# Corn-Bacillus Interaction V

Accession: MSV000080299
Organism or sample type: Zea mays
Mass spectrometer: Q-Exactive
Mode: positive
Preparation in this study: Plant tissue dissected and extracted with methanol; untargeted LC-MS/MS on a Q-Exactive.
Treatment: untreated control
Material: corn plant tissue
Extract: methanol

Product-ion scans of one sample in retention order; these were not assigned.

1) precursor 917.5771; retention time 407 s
top (60-100%): 503.2445, 565.2451, 579.2606, 607.2554, 639.2820 | high (25-60%): 465.2288, 504.2478, 521.2559, 547.2336, 552.2731, 566.2482, 580.2644, 640.2855, 885.5519, 886.5562, 917.5789 | mid (5-25%): 608.2583, 621.2707

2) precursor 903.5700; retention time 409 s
top (60-100%): 538.2559, 625.2823 | high (25-60%): 503.2430, 537.2528, 565.2614, 566.2467, 595.2563, 607.2552, 626.2671, 885.5584, 903.5713 | mid (5-25%): 504.2536, 521.2572, 539.2617, 593.2565, 608.2709, 627.2910, 886.5775

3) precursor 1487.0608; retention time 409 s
top (60-100%): 539.2418 | high (25-60%): 540.2450 | mid (5-25%): 541.2490, 893.5571, 894.5589 | low (0-5%): 510.2103, 538.2437, 539.1268, 615.2559, 616.2748, 895.5612

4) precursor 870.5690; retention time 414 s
top (60-100%): 533.2549, 593.2761 | high (25-60%): 592.2685 | mid (5-25%): 459.2175, 460.2250, 461.2324, 534.2581, 594.2794 | low (0-5%): 492.2515, 505.2175, 519.2385

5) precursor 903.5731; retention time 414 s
top (60-100%): 503.2445, 537.2505, 538.2566, 625.2657 | high (25-60%): 504.2471, 521.2539, 539.2590, 565.2449, 607.2565, 626.2683, 903.5650 | mid (5-25%): 465.2269, 493.2684, 547.2358, 566.2481, 608.2574, 885.5577, 886.5615

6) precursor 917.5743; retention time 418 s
top (60-100%): 503.2442, 565.2448, 579.2612, 607.2548, 639.2822, 885.5535 | high (25-60%): 504.2466, 521.2552, 547.2348, 552.2722, 566.2483, 580.2647, 608.2579, 640.2859, 886.5563, 917.5784 | mid (5-25%): 465.2289, 606.2483
